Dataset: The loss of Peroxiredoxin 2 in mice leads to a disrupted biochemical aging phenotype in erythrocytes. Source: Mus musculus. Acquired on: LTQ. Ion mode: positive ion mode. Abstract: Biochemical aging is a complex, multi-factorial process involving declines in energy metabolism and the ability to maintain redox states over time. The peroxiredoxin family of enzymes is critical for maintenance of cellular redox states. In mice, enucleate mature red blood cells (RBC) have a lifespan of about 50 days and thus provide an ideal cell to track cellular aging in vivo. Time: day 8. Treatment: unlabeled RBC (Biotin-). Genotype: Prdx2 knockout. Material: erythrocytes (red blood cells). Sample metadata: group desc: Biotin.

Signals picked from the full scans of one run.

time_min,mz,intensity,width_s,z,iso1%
5.09,448.3,1.6e4,7,-,-
5.09,446.3,5.9e4,2,-,-
5.09,852.0,4.9e4,3,1,54
5.09,846.8,4.3e4,2,-,-
5.09,402.4,3.7e4,2,-,-
5.09,460.2,3.5e4,4,-,-
5.09,286.1,3.0e4,10,-,-
5.09,528.2,3.0e4,2,1,39
5.09,850.0,2.9e4,3,-,-
5.09,558.2,2.7e4,3,-,-
5.09,943.3,2.5e4,5,-,-
5.09,473.3,2.5e4,4,-,-
5.09,415.3,2.0e4,4,-,-
5.09,588.1,2.0e4,7,-,-
5.09,874.8,1.9e4,7,-,-
5.09,407.7,1.8e4,5,-,-
5.09,443.3,1.7e4,9,-,-
5.09,499.3,1.6e4,3,-,-
5.09,544.2,1.6e4,2,-,-
5.09,530.2,1.4e4,3,-,-
5.09,502.3,1.3e4,4,-,-
5.09,488.0,1.3e4,3,-,-
5.09,719.6,1.3e4,6,-,-
5.09,863.1,1.2e4,5,-,-
5.10,854.6,4.9e4,2,-,-
5.10,372.4,2.8e4,2,-,-
5.10,563.5,2.6e4,4,1,46
5.10,826.6,2.6e4,2,-,-
5.10,461.1,1.8e4,5,-,-
5.10,587.2,1.8e4,3,-,-
5.10,631.4,1.1e4,3,-,-
5.11,436.0,4.6e4,3,-,-
5.11,353.5,3.8e4,4,-,-
5.11,235.1,3.5e4,15,-,-
5.11,295.2,3.3e4,11,-,-
5.11,905.6,3.0e4,3,-,-
5.11,533.4,3.0e4,5,-,-
5.11,831.4,2.4e4,5,-,-
5.11,614.4,1.8e4,4,-,-
5.11,570.2,1.5e4,2,-,-
5.11,330.1,5.4e4,6,-,-
5.11,830.8,4.6e4,4,-,-
5.11,400.3,3.9e4,2,-,-
5.11,335.2,2.9e4,6,-,-
5.11,310.1,2.8e4,7,-,-
5.11,422.2,2.6e4,2,-,-
5.11,393.2,2.5e4,12,-,-
5.11,575.5,1.9e4,6,-,-
5.11,458.2,1.6e4,4,-,-
5.11,576.5,1.3e4,4,-,-
5.12,399.2,5.1e4,2,-,-
5.12,309.3,3.8e4,4,-,-
5.12,782.9,3.6e4,3,-,-
5.12,835.9,3.6e4,3,1,64
5.12,859.0,3.5e4,8,-,-
5.12,312.3,3.5e4,8,-,-
5.12,416.3,3.1e4,5,-,-
5.12,275.2,2.6e4,8,-,-
5.12,323.3,2.4e4,14,-,-
5.12,828.7,2.4e4,4,-,-
5.12,976.8,2.2e4,3,-,-
5.12,576.0,2.2e4,6,-,-
5.12,700.1,1.8e4,4,-,-
5.13,358.3,5.4e4,3,-,-
5.13,103.2,3.9e4,20,-,-
5.13,658.3,2.4e4,3,1,67
5.13,620.5,2.3e4,3,-,-
5.13,727.8,1.7e4,3,-,-
5.13,723.5,1.3e4,4,-,-
5.14,656.6,3.5e4,3,-,-
5.14,663.4,3.3e4,4,-,-
5.14,344.2,3.2e4,5,-,-
5.14,316.2,3.0e4,4,-,-
5.14,450.0,2.7e4,8,-,-
5.14,572.4,2.5e4,4,-,-
5.14,222.3,2.4e4,4,-,-
5.14,770.9,2.3e4,3,-,-
5.14,548.4,2.0e4,8,1,49
5.14,707.4,2.0e4,4,-,-
5.14,752.7,1.8e4,6,-,-
5.14,799.4,1.6e4,6,-,-
5.14,653.4,1.5e4,4,-,-
5.14,731.4,1.5e4,2,-,-
5.14,306.1,5.0e4,3,-,-
5.14,477.8,4.7e4,5,-,-
5.14,363.1,4.2e4,3,-,-
5.14,258.0,4.1e4,8,-,-
5.14,304.1,4.0e4,3,-,-
5.14,272.1,3.0e4,5,-,-
5.14,524.3,3.0e4,3,-,-
5.14,333.2,3.0e4,3,-,-
5.14,430.3,3.0e4,2,-,-
5.14,688.1,2.7e4,3,-,-
5.14,221.2,2.6e4,4,-,-
5.14,829.7,2.6e4,3,-,-
5.14,610.8,2.1e4,3,-,-
5.14,494.5,1.8e4,3,-,-
5.14,554.3,1.5e4,5,-,-
5.14,467.9,1.4e4,4,-,-
5.14,675.0,1.4e4,5,-,-
5.14,634.4,1.1e4,5,-,-
5.15,387.2,6.9e4,2,1,41
5.15,835.0,5.1e4,10,-,-
5.15,619.5,4.4e4,5,-,-
5.15,331.2,4.0e4,5,-,-
5.15,314.2,3.8e4,3,-,-
5.15,447.3,3.5e4,2,-,-
5.15,271.2,3.4e4,11,-,-
5.15,803.2,3.0e4,3,-,-
5.15,455.0,3.0e4,7,-,-
5.15,307.1,2.8e4,9,-,-
5.15,290.2,2.7e4,6,-,-
5.15,414.3,2.7e4,7,-,-
5.15,578.5,2.7e4,2,-,-
5.15,482.5,2.4e4,5,-,-
5.15,339.1,2.2e4,4,-,-
5.15,526.8,2.2e4,2,-,-
5.15,523.3,2.2e4,2,-,-
5.15,704.5,2.0e4,5,-,-
5.15,470.2,2.0e4,15,-,-
5.15,586.4,1.8e4,2,-,-
5.15,457.4,1.6e4,2,-,-
5.15,635.4,1.4e4,4,-,-
5.15,636.4,1.4e4,5,-,-
5.15,469.2,1.3e4,2,-,-
5.15,596.2,1.3e4,3,-,-
5.15,665.4,1.3e4,5,-,-
5.15,581.4,1.1e4,3,-,-
5.15,409.2,7.1e4,2,-,-
5.15,435.4,6.4e4,3,-,-
5.15,426.2,6.0e4,4,-,-
5.15,319.2,5.8e4,2,-,-
5.15,824.4,5.4e4,2,-,-
5.15,428.1,5.3e4,2,-,-
5.15,273.2,5.0e4,5,-,-
5.15,415.3,4.6e4,2,-,-
5.15,695.8,4.5e4,2,-,-
5.15,827.9,4.5e4,3,-,-
5.15,364.1,4.3e4,2,-,-
5.15,801.8,4.1e4,3,1,63
5.15,427.2,3.6e4,2,-,-
5.15,822.3,3.4e4,3,-,-
5.15,591.3,3.4e4,3,1,50
5.15,823.8,3.1e4,4,-,-
5.15,315.2,3.1e4,4,-,-
5.15,365.1,2.9e4,2,-,-
5.15,408.3,2.7e4,4,-,-
5.15,780.5,2.6e4,4,-,-
5.15,666.5,2.5e4,3,-,-
5.15,718.4,2.1e4,4,-,-
5.15,586.1,2.1e4,3,-,-
5.15,449.2,2.0e4,2,-,-
5.15,444.3,1.9e4,6,-,-
5.15,238.2,1.9e4,3,-,-
5.15,751.6,1.9e4,2,-,-
5.15,728.3,1.9e4,3,-,-
5.15,522.5,1.9e4,3,-,-
5.15,519.6,1.9e4,3,-,-
5.15,693.6,1.8e4,3,-,-
5.15,518.3,1.8e4,3,-,-
5.15,480.2,1.8e4,7,-,-
5.15,682.8,1.8e4,3,-,-
5.15,553.1,1.6e4,7,-,-
5.15,437.6,1.6e4,3,-,-
5.15,481.2,1.6e4,6,-,-
5.15,608.6,1.5e4,4,-,-
5.15,651.1,1.5e4,2,-,-
5.15,486.3,1.4e4,5,-,-
5.15,534.3,1.4e4,3,-,-
5.15,624.3,1.1e4,3,-,-
5.16,292.1,5.8e4,2,-,-
5.16,404.1,5.6e4,3,-,-
5.16,536.1,5.0e4,2,-,-
5.16,672.6,4.7e4,2,-,-
5.16,621.5,3.9e4,3,1,43
5.16,329.3,3.8e4,9,-,-
5.16,763.4,3.3e4,2,-,-
5.16,351.2,2.5e4,6,-,-
5.16,677.4,2.4e4,4,-,-
5.16,512.3,1.9e4,3,-,-
5.16,638.4,1.8e4,3,-,-
5.16,539.1,1.6e4,6,-,-
5.16,642.2,1.5e4,3,-,-
5.16,628.4,1.4e4,3,-,-
5.16,544.4,1.3e4,2,-,-
5.17,320.0,5.9e4,2,-,-
5.17,243.2,5.1e4,2,-,-
5.17,288.2,4.5e4,3,-,-
5.17,701.3,4.5e4,4,-,-
5.17,616.3,3.3e4,5,1,50
5.17,669.9,2.8e4,3,-,-
5.17,449.6,2.6e4,6,-,-
5.17,794.2,2.3e4,3,-,-
5.17,381.3,2.2e4,6,-,-
5.17,546.3,2.1e4,7,-,-
5.17,520.3,2.0e4,4,-,-
5.17,637.4,2.0e4,6,-,-
5.17,403.3,3.5e4,5,-,-
5.17,460.0,1.5e4,4,-,-
5.17,709.7,1.4e4,3,-,-
